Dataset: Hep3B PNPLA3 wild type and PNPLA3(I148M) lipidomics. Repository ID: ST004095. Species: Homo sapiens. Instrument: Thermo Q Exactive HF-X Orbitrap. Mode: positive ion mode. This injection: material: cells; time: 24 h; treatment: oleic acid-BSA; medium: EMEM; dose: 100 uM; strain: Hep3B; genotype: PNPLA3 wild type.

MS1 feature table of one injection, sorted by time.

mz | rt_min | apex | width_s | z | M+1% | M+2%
313.3209 | 1.27 | 6.0e6 | 11 | 1 | 22 | 2
272.2581 | 1.29 | 7.0e5 | 10 | 1 | 22 | -
250.1588 | 1.38 | 8.1e5 | 5 | 1 | 21 | -
306.2636 | 1.40 | 4.9e6 | 7 | 1 | 17 | 2
230.2477 | 1.40 | 1.1e6 | 7 | 1 | 17 | -
289.2370 | 1.40 | 6.2e5 | 7 | 1 | 19 | -
388.2114 | 1.44 | 6.0e6 | 10 | 1 | 24 | 4
387.1910 | 1.46 | 8.0e5 | 10 | 1 | 27 | -
343.1537 | 1.47 | 2.5e6 | 10 | 1 | 21 | -
381.1095 | 1.47 | 1.0e6 | 10 | 1 | 22 | 6
354.2999 | 1.47 | 5.6e5 | 12 | 1 | 25 | -
360.1802 | 1.49 | 3.5e6 | 10 | 1 | 21 | 4
288.2531 | 1.49 | 2.4e6 | 10 | 1 | 18 | -
258.2215 | 1.52 | 6.1e5 | 7 | 1 | 15 | -
264.1745 | 1.54 | 1.2e6 | 7 | 1 | 24 | -
298.2738 | 1.55 | 1.0e6 | 8 | 1 | 19 | -
280.2633 | 1.55 | 9.8e5 | 7 | 1 | 19 | -
291.2315 | 1.55 | 8.2e5 | 12 | 1 | 19 | -
312.2295 | 1.55 | 6.9e5 | 10 | - | - | -
267.1717 | 1.57 | 3.7e6 | 10 | 1 | 13 | -
298.3466 | 1.59 | 1.1e6 | 12 | 1 | 22 | -
323.1962 | 1.62 | 5.5e5 | 12 | - | - | -
371.3264 | 1.63 | 6.6e5 | 9 | 1 | 23 | -
324.2166 | 1.65 | 2.8e6 | 12 | 1 | 20 | 3
378.3210 | 1.65 | 6.6e5 | 10 | 1 | 22 | -
301.1408 | 1.67 | 5.6e6 | 10 | 1 | 18 | 2
317.1147 | 1.67 | 1.5e6 | 10 | 1 | 18 | 7
342.1673 | 1.67 | 1.4e6 | 10 | - | - | -
579.2925 | 1.67 | 1.0e6 | 10 | 1 | 37 | 7
316.3207 | 1.67 | 5.5e5 | 11 | 1 | 19 | -
209.0808 | 1.68 | 5.1e5 | 10 | 1 | 12 | -
468.3082 | 1.75 | 1.3e6 | 10 | 1 | 26 | 4
568.3394 | 1.78 | 8.7e5 | 10 | 1 | 35 | 9
316.2844 | 1.78 | 7.9e5 | 7 | 1 | 20 | -
468.3891 | 1.79 | 8.7e5 | 50 | 1 | 27 | -
512.4155 | 1.81 | 1.3e6 | 49 | 1 | 28 | 7
526.2926 | 1.82 | 9.2e5 | 7 | 1 | 30 | -
732.5464 | 1.82 | 6.4e5 | 71 | - | - | -
544.3395 | 1.88 | 1.4e6 | 13 | 1 | 31 | -
332.3309 | 1.91 | 2.3e6 | 11 | 1 | 26 | -
425.2142 | 1.91 | 1.0e6 | 13 | 1 | 20 | -
403.2323 | 1.91 | 7.7e5 | 13 | 1 | 23 | -
448.2901 | 1.91 | 6.1e5 | 13 | 1 | 23 | -
494.3238 | 1.92 | 3.0e6 | 11 | 1 | 28 | 5
502.2925 | 1.92 | 1.2e6 | 6 | 1 | 27 | -
325.3211 | 1.92 | 9.4e5 | 6 | 1 | 20 | -
520.3395 | 1.92 | 8.3e5 | 18 | 1 | 24 | -
282.2789 | 2.01 | 7.4e6 | 6 | 1 | 19 | 2
300.2895 | 2.01 | 6.8e6 | 6 | 1 | 20 | 2
482.3240 | 2.09 | 1.5e6 | 9 | 1 | 27 | 5
316.2844 | 2.11 | 8.8e5 | 13 | 1 | 20 | -
746.5616 | 2.13 | 8.5e5 | 115 | 1 | 42 | -
790.5880 | 2.13 | 6.1e5 | 75 | 1 | 46 | 11
326.3779 | 2.14 | 1.2e6 | 13 | 1 | 25 | -
330.3364 | 2.17 | 7.2e5 | 11 | 1 | 25 | -
371.3629 | 2.19 | 1.0e6 | 9 | 1 | 26 | -
339.2891 | 2.22 | 7.0e5 | 8 | 1 | 23 | -
357.3470 | 2.23 | 6.7e5 | 10 | 1 | 26 | -
302.3051 | 2.27 | 1.2e6 | 14 | 1 | 19 | -
702.5356 | 2.30 | 1.3e6 | 105 | 1 | 41 | 11
482.4048 | 2.45 | 1.7e6 | 64 | 1 | 32 | 6
688.5199 | 2.45 | 1.1e6 | 24 | 1 | 43 | 9
350.3261 | 2.45 | 9.7e5 | 23 | - | - | -
527.4345 | 2.45 | 7.2e5 | 58 | 1 | 24 | -
394.3524 | 2.45 | 6.8e5 | 32 | 1 | 25 | -
333.2995 | 2.47 | 5.5e5 | 20 | - | - | -
644.4937 | 2.48 | 1.3e6 | 38 | 1 | 40 | 10
400.3417 | 2.51 | 3.6e6 | 8 | 1 | 25 | 3
600.4676 | 2.51 | 2.0e6 | 18 | 1 | 32 | 8
438.3785 | 2.53 | 1.1e6 | 36 | - | - | -
311.2554 | 2.53 | 8.8e5 | 21 | 1 | 16 | -
556.4414 | 2.56 | 2.4e6 | 17 | 1 | 33 | 7
496.3053 | 2.56 | 5.0e5 | 8 | - | - | -
518.3214 | 2.57 | 2.7e6 | 10 | 1 | 29 | -
218.2114 | 2.57 | 5.2e5 | 273 | - | - | -
512.4154 | 2.59 | 3.0e6 | 16 | 1 | 29 | 5
286.3101 | 2.59 | 5.6e5 | 8 | 1 | 19 | -
454.2923 | 2.62 | 3.4e6 | 6 | 1 | 23 | 3
585.4762 | 2.62 | 4.9e5 | 90 | - | - | -
468.3891 | 2.64 | 3.2e6 | 15 | 1 | 26 | -
760.5781 | 2.64 | 6.0e5 | 94 | - | - | -
424.3628 | 2.67 | 2.0e6 | 15 | 1 | 26 | 73
716.5511 | 2.67 | 7.5e5 | 75 | - | - | -
407.3361 | 2.67 | 5.0e5 | 8 | 1 | 31 | -
469.3131 | 2.70 | 1.8e6 | 14 | 1 | 31 | -
492.3891 | 2.70 | 5.0e5 | 6 | 1 | 26 | -
380.3367 | 2.71 | 1.8e6 | 12 | 1 | 21 | -
628.4989 | 2.71 | 1.2e6 | 85 | - | - | -
672.5249 | 2.71 | 1.0e6 | 98 | 1 | 40 | -
363.3100 | 2.71 | 1.0e6 | 12 | 1 | 26 | -
567.3550 | 2.71 | 6.8e5 | 6 | 1 | 16 | -
681.3425 | 2.71 | 5.2e5 | 20 | - | - | -
551.3807 | 2.73 | 6.6e6 | 8 | 1 | 31 | 6
525.8596 | 2.73 | 5.1e5 | 13 | - | - | -
544.3368 | 2.74 | 1.8e6 | 9 | 1 | 31 | 7
532.9778 | 2.74 | 5.4e5 | 9 | - | - | -
229.6741 | 2.76 | 9.8e5 | 215 | - | - | -
336.3104 | 2.76 | 7.3e5 | 12 | - | - | -
319.2839 | 2.76 | 4.9e5 | 12 | - | - | -
486.3455 | 2.78 | 8.8e5 | 6 | - | - | -
509.3341 | 2.78 | 6.1e5 | 7 | 1 | 23 | -
360.3620 | 2.79 | 1.0e6 | 13 | 1 | 27 | -
480.3082 | 2.81 | 7.5e6 | 7 | 1 | 25 | 5
297.2403 | 2.81 | 5.8e5 | 15 | - | - | -
353.3522 | 2.85 | 5.8e5 | 11 | 1 | 21 | -
420.3317 | 2.87 | 1.5e6 | 9 | 1 | 22 | -
425.2870 | 2.88 | 7.7e5 | 7 | 1 | 24 | -
654.3315 | 2.92 | 1.4e6 | 10 | 1 | 37 | 8
637.3049 | 2.92 | 1.3e6 | 10 | 1 | 34 | 9
376.2631 | 2.93 | 1.7e6 | 11 | 1 | 30 | 4
480.3448 | 3.05 | 1.7e6 | 12 | 1 | 27 | -
408.2929 | 3.17 | 3.2e6 | 11 | 1 | 27 | 3
482.3607 | 3.17 | 1.3e6 | 12 | 1 | 27 | 5
470.2147 | 3.17 | 1.0e6 | 11 | 1 | 27 | 51
510.3555 | 3.22 | 4.6e6 | 12 | 1 | 28 | 6
358.3677 | 3.30 | 8.7e5 | 12 | 1 | 23 | -
399.3944 | 3.33 | 6.3e5 | 10 | 1 | 28 | -
536.3709 | 3.35 | 4.9e5 | 14 | 1 | 37 | -
554.1759 | 3.45 | 1.5e6 | 7 | 1 | 47 | 31
371.1011 | 3.45 | 9.3e5 | 8 | 1 | 28 | 18
716.5513 | 3.68 | 9.2e5 | 56 | - | - | -
672.5252 | 3.75 | 1.5e6 | 24 | 1 | 36 | 8
650.4387 | 3.78 | 1.6e6 | 31 | - | - | -
628.4992 | 3.79 | 1.9e6 | 23 | 1 | 39 | 9
428.3725 | 3.82 | 7.2e5 | 10 | 1 | 29 | -
651.4422 | 3.82 | 5.9e5 | 31 | - | - | -
584.4729 | 3.85 | 2.6e6 | 20 | 1 | 33 | 7
271.1514 | 3.88 | 5.0e5 | 48 | - | - | -
246.2426 | 3.90 | 5.3e5 | 288 | - | - | -
540.4466 | 3.93 | 3.5e6 | 17 | 1 | 29 | 7
352.2454 | 3.96 | 6.2e5 | 22 | - | - | -
496.4204 | 3.97 | 3.1e6 | 16 | 1 | 29 | 6
524.4173 | 3.97 | 9.0e5 | 12 | 1 | 25 | -
524.4074 | 3.99 | 6.7e5 | 14 | - | - | -
562.3266 | 4.00 | 6.5e5 | 8 | 1 | 29 | -
676.4543 | 4.04 | 2.8e6 | 21 | 1 | 41 | -
743.5602 | 4.04 | 1.4e6 | 6 | 1 | 48 | -
339.2891 | 4.04 | 8.6e5 | 6 | 1 | 26 | -
761.5724 | 4.04 | 6.2e5 | 6 | 1 | 41 | -
265.2524 | 4.04 | 5.6e5 | 6 | 1 | 22 | -
379.2815 | 4.05 | 3.7e6 | 14 | 1 | 27 | -
452.3941 | 4.05 | 2.2e6 | 16 | 1 | 27 | -
357.2995 | 4.05 | 7.8e5 | 7 | - | - | -
738.6054 | 4.05 | 7.5e5 | 5 | 1 | 44 | -
504.3060 | 4.05 | 7.0e5 | 7 | 1 | 27 | -
341.3049 | 4.05 | 6.2e5 | 9 | 1 | 20 | -
735.5744 | 4.05 | 5.0e5 | 9 | 1 | 45 | -
550.3866 | 4.10 | 6.0e6 | 12 | 1 | 32 | 6
408.3681 | 4.13 | 1.5e6 | 16 | 1 | 29 | -
391.3413 | 4.13 | 7.7e5 | 13 | 1 | 22 | -
508.3399 | 4.16 | 8.1e5 | 8 | 1 | 33 | -
364.3419 | 4.21 | 7.0e5 | 13 | 1 | 20 | -
430.3639 | 4.51 | 1.5e6 | 14 | 1 | 27 | 5
228.1958 | 4.51 | 8.6e5 | 14 | 1 | 14 | -
226.1801 | 4.51 | 6.9e5 | 14 | 1 | 12 | -
431.3844 | 4.51 | 6.2e5 | 13 | 1 | 30 | -
408.3083 | 4.51 | 6.0e5 | 15 | 1 | 27 | -
538.3867 | 4.56 | 7.2e5 | 14 | 1 | 32 | -
508.3763 | 4.75 | 7.6e5 | 16 | 1 | 29 | -
628.1944 | 4.89 | 2.3e6 | 7 | 1 | 54 | 39
655.2054 | 4.89 | 6.2e5 | 6 | 1 | 40 | 32
510.3916 | 4.94 | 8.6e5 | 17 | 1 | 32 | 6
538.3865 | 4.97 | 1.5e6 | 14 | 1 | 33 | 6
430.3638 | 5.00 | 9.7e5 | 14 | 1 | 24 | -
228.1957 | 5.00 | 8.8e5 | 14 | 1 | 13 | -
810.6035 | 5.00 | 5.3e5 | 12 | 2 | 80 | -
244.1906 | 5.00 | 5.0e5 | 14 | 1 | 13 | -
725.6873 | 5.14 | 7.1e5 | 28 | 1 | 49 | 12
745.6563 | 5.22 | 4.4e6 | 15 | 1 | 39 | -
429.2103 | 5.25 | 1.8e6 | 12 | 1 | 22 | 10
747.6787 | 5.25 | 9.0e5 | 13 | 1 | 26 | -
284.2947 | 5.31 | 2.6e6 | 10 | 1 | 17 | -
839.6250 | 5.31 | 4.8e5 | 15 | 2 | 90 | -
424.2548 | 5.36 | 7.3e5 | 9 | 1 | 24 | -
407.2281 | 5.36 | 5.4e5 | 9 | 1 | 20 | -
352.2455 | 5.39 | 5.4e5 | 19 | 1 | 23 | -
723.6007 | 5.48 | 4.4e6 | 31 | 1 | 48 | 13
739.5732 | 5.48 | 1.2e6 | 10 | 1 | 45 | 18
288.9218 | 5.48 | 5.8e5 | 17 | - | - | -
747.6811 | 5.54 | 8.7e5 | 5 | 1 | 26 | -
760.6941 | 5.54 | 5.6e5 | 5 | 1 | 44 | -
746.6608 | 5.56 | 1.7e6 | 15 | - | - | -
436.3248 | 5.60 | 1.7e6 | 18 | 1 | 16 | -
464.3367 | 5.65 | 3.0e6 | 16 | 1 | 30 | -
450.3573 | 5.65 | 2.2e6 | 17 | - | - | -
464.3732 | 5.65 | 8.9e5 | 16 | - | - | -
490.3886 | 5.65 | 7.0e5 | 16 | - | - | -
868.6454 | 5.65 | 5.9e5 | 10 | 2 | 111 | -
435.3213 | 5.70 | 5.7e6 | 18 | - | - | -
456.2987 | 5.71 | 8.5e5 | 14 | 1 | 12 | -
422.3257 | 5.71 | 5.3e5 | 16 | - | - | -
451.3611 | 5.73 | 6.5e5 | 17 | 1 | 16 | -
391.3074 | 5.73 | 5.5e5 | 10 | - | - | -
819.5163 | 5.74 | 4.9e6 | 12 | 1 | 56 | 20
520.4358 | 5.74 | 1.3e6 | 15 | 1 | 44 | -
408.3104 | 5.74 | 6.6e5 | 12 | 1 | 24 | -
209.0807 | 5.76 | 3.1e6 | 12 | 1 | 12 | -
279.1588 | 5.76 | 2.5e6 | 12 | 1 | 22 | -
787.5687 | 5.76 | 5.8e5 | 13 | 1 | 44 | -
251.1275 | 5.76 | 5.1e5 | 12 | - | - | -
438.3187 | 5.78 | 5.7e5 | 14 | 1 | 31 | -
783.5739 | 5.82 | 5.6e5 | 6 | 1 | 49 | 18
393.2974 | 5.92 | 2.8e6 | 9 | 1 | 24 | 3
371.3154 | 5.92 | 9.4e5 | 12 | 1 | 26 | -
388.3419 | 5.92 | 5.4e5 | 11 | 1 | 24 | -
898.1684 | 5.97 | 5.6e5 | 11 | 1 | 26 | -
578.4179 | 6.01 | 1.2e6 | 14 | 1 | 40 | -
897.6671 | 6.01 | 5.4e5 | 13 | 1 | 60 | -
552.4023 | 6.06 | 1.4e6 | 16 | 1 | 29 | 6
536.3708 | 6.06 | 6.5e5 | 8 | 1 | 33 | -
760.6917 | 6.15 | 6.1e5 | 18 | - | - | -
605.4092 | 6.17 | 7.2e5 | 9 | 1 | 46 | -
699.6034 | 6.18 | 1.5e6 | 23 | 1 | 49 | -
739.5735 | 6.18 | 1.1e6 | 18 | 1 | 45 | 19
759.6720 | 6.18 | 8.0e5 | 18 | 1 | 33 | -
745.6564 | 6.20 | 7.4e6 | 23 | 1 | 43 | -
723.6007 | 6.20 | 7.2e6 | 18 | 1 | 50 | 13
665.5976 | 6.20 | 2.1e6 | 24 | 1 | 45 | 12
683.6081 | 6.20 | 1.8e6 | 22 | 1 | 51 | 15
718.6459 | 6.20 | 1.3e6 | 19 | 1 | 54 | 16
926.6880 | 6.23 | 9.1e5 | 7 | 2 | 105 | -
747.6770 | 6.23 | 9.0e5 | 28 | 1 | 32 | -
623.8029 | 6.23 | 5.8e5 | 6 | 3 | 101 | -
275.2773 | 6.23 | 5.5e5 | 229 | - | - | -
790.5886 | 6.24 | 6.7e5 | 77 | - | - | -
703.5397 | 6.24 | 5.8e5 | 102 | - | - | -
614.4836 | 6.26 | 2.4e6 | 255 | 1 | 38 | 8
571.4608 | 6.26 | 8.6e5 | 246 | - | - | -
725.6874 | 6.28 | 1.8e6 | 25 | 1 | 45 | -
367.3358 | 6.28 | 8.6e5 | 9 | 1 | 33 | -
527.4346 | 6.29 | 7.6e5 | 246 | - | - | -
702.5363 | 6.31 | 1.4e6 | 354 | - | - | -
302.3052 | 6.31 | 5.6e5 | 206 | - | - | -
401.3411 | 6.35 | 8.1e5 | 7 | 1 | 27 | -
955.7089 | 6.37 | 7.7e5 | 7 | 2 | 106 | -
643.1505 | 6.38 | 6.6e5 | 6 | 3 | 109 | -
702.2136 | 6.40 | 3.5e6 | 5 | 1 | 64 | 49
729.2243 | 6.40 | 1.2e6 | 5 | 1 | 58 | 46
760.5804 | 6.48 | 1.2e6 | 47 | - | - | -
526.4312 | 6.49 | 2.4e6 | 294 | - | - | -
739.5734 | 6.49 | 1.2e6 | 76 | 1 | 49 | -
759.6718 | 6.49 | 8.4e5 | 52 | - | - | -
723.6006 | 6.51 | 7.6e6 | 54 | 1 | 50 | 13
658.5097 | 6.51 | 1.9e6 | 278 | - | - | -
743.6404 | 6.51 | 5.0e5 | 42 | 1 | 41 | -
718.6457 | 6.53 | 1.6e6 | 54 | - | - | -
984.7291 | 6.53 | 7.8e5 | 7 | 2 | 95 | -
662.4975 | 6.54 | 7.8e5 | 7 | 3 | 89 | -
683.6566 | 6.57 | 1.1e6 | 51 | 1 | 19 | -
703.6278 | 6.59 | 5.1e6 | 57 | 1 | 30 | 7
699.6032 | 6.59 | 1.7e6 | 77 | - | - | -
747.6762 | 6.59 | 9.4e5 | 22 | - | - | -
746.6616 | 6.62 | 3.3e6 | 50 | - | - | -
570.4573 | 6.62 | 2.5e6 | 423 | - | - | -
312.3258 | 6.62 | 1.9e6 | 7 | 1 | 22 | -
725.6872 | 6.67 | 1.8e6 | 38 | 1 | 43 | -
1013.7500 | 6.67 | 5.9e5 | 9 | 2 | 115 | -
681.8448 | 6.68 | 7.6e5 | 7 | 3 | 117 | -
494.3601 | 6.77 | 7.3e5 | 8 | 1 | 36 | -
701.1922 | 6.80 | 8.3e5 | 7 | 3 | 109 | -
463.3532 | 6.88 | 1.1e6 | 27 | - | - | -
538.4233 | 6.94 | 5.3e5 | 17 | 1 | 30 | -
720.5431 | 6.97 | 5.2e5 | 7 | 3 | 137 | -
464.3734 | 7.06 | 9.8e5 | 32 | 1 | 30 | -
441.2973 | 7.08 | 4.5e6 | 35 | 1 | 31 | 5
419.3152 | 7.08 | 4.4e6 | 27 | 1 | 28 | -
729.6500 | 7.08 | 1.3e6 | 33 | 1 | 56 | 17
457.2711 | 7.08 | 1.3e6 | 24 | 1 | 31 | -
482.3239 | 7.08 | 9.4e5 | 37 | 1 | 30 | -
859.6055 | 7.08 | 7.6e5 | 22 | - | - | -
747.6768 | 7.11 | 8.8e5 | 28 | 1 | 35 | -
682.6534 | 7.12 | 4.9e6 | 51 | - | - | -
665.5975 | 7.12 | 2.5e6 | 54 | 1 | 49 | 14
683.6080 | 7.12 | 2.2e6 | 54 | 1 | 50 | -
739.8866 | 7.12 | 5.1e5 | 8 | 3 | 148 | -
719.6487 | 7.14 | 9.5e5 | 54 | - | - | -
700.6065 | 7.14 | 8.9e5 | 67 | - | - | -
760.6918 | 7.14 | 8.5e5 | 50 | - | - | -
312.3258 | 7.14 | 7.9e5 | 7 | 1 | 17 | -
352.2455 | 7.15 | 6.3e5 | 8 | 1 | 21 | -
338.3415 | 7.27 | 1.9e6 | 12 | 1 | 23 | -
470.4201 | 7.27 | 9.9e5 | 10 | 1 | 27 | -
492.4023 | 7.27 | 7.7e5 | 11 | 1 | 29 | -
360.3233 | 7.27 | 5.5e5 | 11 | 1 | 25 | -
647.5119 | 7.38 | 6.0e5 | 14 | 1 | 38 | -
297.2787 | 7.39 | 1.7e6 | 7 | 1 | 23 | -
776.2320 | 7.42 | 2.0e6 | 5 | 1 | 74 | 56
803.2426 | 7.44 | 7.8e5 | 6 | - | - | -
804.2429 | 7.44 | 6.6e5 | 5 | 1 | 80 | 39
729.6500 | 7.45 | 8.4e5 | 47 | 1 | 53 | 21
745.6563 | 7.48 | 5.9e6 | 42 | 1 | 47 | -
884.5431 | 7.48 | 3.9e6 | 6 | 1 | 57 | 18
385.2733 | 7.48 | 2.2e6 | 7 | 1 | 30 | 4
725.6874 | 7.48 | 1.2e6 | 42 | 1 | 46 | -
867.5165 | 7.48 | 7.8e5 | 6 | 1 | 49 | 14
759.6719 | 7.48 | 7.8e5 | 30 | - | - | -
760.6915 | 7.48 | 5.0e5 | 24 | 1 | 53 | 17
748.5465 | 7.50 | 6.7e5 | 27 | 1 | 50 | -
747.6674 | 7.55 | 5.7e5 | 35 | - | - | -
564.4021 | 7.61 | 7.4e5 | 6 | 1 | 29 | -
673.5278 | 7.62 | 2.2e6 | 13 | 1 | 42 | 10
606.4491 | 7.62 | 1.6e6 | 13 | 1 | 37 | -
774.5639 | 7.65 | 8.2e5 | 14 | 1 | 49 | -
650.4753 | 7.67 | 6.5e5 | 14 | 1 | 38 | 9
836.5438 | 7.92 | 6.2e5 | 7 | 1 | 47 | -
676.4910 | 7.96 | 6.0e5 | 43 | - | - | -
720.5165 | 8.05 | 6.6e5 | 13 | 1 | 46 | -
661.5277 | 8.14 | 1.4e6 | 13 | 1 | 41 | 9
750.5638 | 8.25 | 7.2e5 | 20 | 1 | 46 | 11
822.5644 | 8.25 | 6.1e5 | 15 | 1 | 49 | -
798.5636 | 8.27 | 9.5e5 | 20 | 1 | 47 | -
886.5585 | 8.30 | 6.1e5 | 6 | 1 | 61 | 19
776.5787 | 8.40 | 2.6e6 | 13 | 1 | 44 | 12
824.5796 | 8.40 | 6.1e5 | 37 | 1 | 53 | -
719.5698 | 8.43 | 1.2e6 | 12 | 1 | 42 | -
687.5431 | 8.51 | 7.8e5 | 23 | 1 | 41 | 10
752.5220 | 8.54 | 4.1e6 | 15 | 1 | 46 | -
850.2505 | 8.54 | 1.8e6 | 6 | - | - | -
851.2511 | 8.54 | 1.5e6 | 6 | 1 | 85 | 40
877.2611 | 8.54 | 6.2e5 | 6 | 1 | 89 | 76
429.3724 | 8.60 | 1.6e6 | 7 | - | - | -
469.3651 | 8.60 | 1.0e6 | 6 | 1 | 43 | -
448.3905 | 8.60 | 7.8e5 | 8 | 1 | 31 | -
717.5539 | 8.62 | 1.9e6 | 10 | 1 | 42 | -
430.3793 | 8.62 | 1.4e6 | 8 | 1 | 32 | 7
680.5775 | 8.62 | 7.3e5 | 24 | - | - | -
828.5533 | 8.70 | 5.1e5 | 22 | 1 | 64 | -
679.5745 | 8.74 | 1.3e6 | 26 | - | - | -
674.6191 | 8.74 | 7.2e5 | 27 | - | - | -
271.1514 | 8.76 | 8.0e5 | 222 | 1 | 12 | -
313.2735 | 8.76 | 4.8e5 | 10 | - | - | -
812.5432 | 8.77 | 7.5e5 | 6 | 1 | 51 | -
498.4512 | 8.79 | 6.4e5 | 8 | 1 | 36 | -
520.4335 | 8.79 | 5.4e5 | 8 | 1 | 36 | -
736.4908 | 8.80 | 1.3e6 | 7 | 1 | 45 | 12
566.4540 | 8.80 | 1.0e6 | 18 | 1 | 35 | -
1022.6615 | 8.80 | 7.1e5 | 5 | 1 | 61 | 21
639.5820 | 8.83 | 1.2e6 | 27 | 1 | 50 | -
747.6659 | 8.83 | 5.0e5 | 49 | - | - | -
657.5925 | 8.85 | 4.9e6 | 26 | 1 | 43 | 14
352.2454 | 8.91 | 6.0e5 | 64 | - | - | -
637.6239 | 8.92 | 1.3e6 | 25 | 1 | 47 | -
821.5320 | 8.94 | 5.8e6 | 7 | 1 | 47 | 11
843.5139 | 8.94 | 3.0e6 | 8 | 1 | 51 | 15
803.5195 | 8.94 | 9.4e5 | 6 | 1 | 33 | -
712.5265 | 8.94 | 8.9e5 | 12 | 1 | 44 | -
865.4962 | 8.94 | 6.3e5 | 8 | 1 | 52 | 17
859.4815 | 8.94 | 5.1e5 | 7 | 1 | 45 | -
697.5250 | 8.96 | 4.1e6 | 8 | 1 | 46 | -
900.5589 | 8.96 | 3.3e6 | 5 | 1 | 50 | 15
702.5061 | 8.96 | 2.4e6 | 17 | 1 | 40 | -
623.5028 | 8.96 | 2.1e6 | 6 | 1 | 52 | 12
750.5645 | 8.96 | 1.8e6 | 11 | 1 | 42 | -
878.5692 | 8.96 | 1.5e6 | 9 | 1 | 55 | 21
883.5332 | 8.96 | 9.4e5 | 5 | 1 | 58 | 18
905.5146 | 8.96 | 5.0e5 | 6 | 1 | 54 | -
747.6678 | 9.06 | 5.2e5 | 36 | - | - | -
657.5922 | 9.11 | 4.1e6 | 39 | 1 | 46 | -
679.5751 | 9.11 | 1.2e6 | 20 | 1 | 43 | -
311.2577 | 9.11 | 1.1e6 | 17 | 1 | 23 | -
639.5821 | 9.11 | 1.0e6 | 26 | - | - | -
674.6199 | 9.11 | 6.7e5 | 27 | - | - | -
808.5126 | 9.11 | 6.6e5 | 12 | 1 | 52 | 19
781.5471 | 9.11 | 6.2e5 | 35 | - | - | -
706.4798 | 9.17 | 1.9e6 | 7 | 1 | 47 | 17
776.5777 | 9.17 | 1.1e6 | 25 | 1 | 49 | -
800.5189 | 9.17 | 1.0e6 | 15 | 1 | 49 | -
659.6002 | 9.17 | 6.5e5 | 22 | - | - | -
290.2687 | 9.17 | 5.7e5 | 138 | - | - | -
683.6082 | 9.20 | 2.2e6 | 106 | - | - | -
798.5649 | 9.20 | 8.7e5 | 21 | 1 | 66 | -
640.5849 | 9.20 | 5.2e5 | 29 | - | - | -
637.6240 | 9.21 | 9.8e5 | 28 | 1 | 60 | -
696.1579 | 9.21 | 5.7e5 | 10 | - | - | -
707.0230 | 9.21 | 5.1e5 | 10 | - | - | -
764.5439 | 9.23 | 1.7e6 | 15 | 1 | 48 | -
814.5588 | 9.24 | 1.9e6 | 7 | 1 | 48 | -
747.5167 | 9.24 | 7.8e5 | 15 | 1 | 31 | -
690.5050 | 9.24 | 7.4e5 | 18 | - | - | -
758.4728 | 9.24 | 5.1e5 | 6 | 1 | 64 | -
728.5216 | 9.26 | 4.3e6 | 52 | 1 | 46 | -
700.4884 | 9.26 | 3.5e6 | 13 | 1 | 44 | -
684.6113 | 9.26 | 1.4e6 | 56 | - | - | -
361.2732 | 9.26 | 7.8e5 | 8 | 1 | 35 | -
739.5136 | 9.26 | 6.5e5 | 11 | 1 | 59 | -
797.5321 | 9.26 | 5.0e5 | 9 | - | - | -
856.5735 | 9.28 | 8.9e5 | 15 | - | - | -
824.5800 | 9.30 | 1.2e6 | 16 | 1 | 50 | -
854.5688 | 9.32 | 4.8e6 | 13 | 1 | 53 | -
659.5122 | 9.32 | 7.9e5 | 34 | 1 | 37 | -
750.5426 | 9.32 | 7.1e5 | 11 | - | - | -
682.5609 | 9.32 | 5.6e5 | 5 | - | - | -
663.6393 | 9.32 | 5.4e5 | 49 | - | - | -
766.5374 | 9.33 | 2.7e6 | 14 | 1 | 52 | -
840.5735 | 9.35 | 1.3e6 | 7 | 1 | 56 | -
387.2889 | 9.35 | 6.5e5 | 7 | 1 | 27 | -
1010.6627 | 9.35 | 5.4e5 | 8 | 1 | 81 | -
634.4796 | 9.37 | 6.5e5 | 14 | 1 | 32 | -
900.5591 | 9.42 | 4.6e6 | 5 | 1 | 61 | 16
826.5348 | 9.42 | 4.6e6 | 13 | 1 | 51 | 14
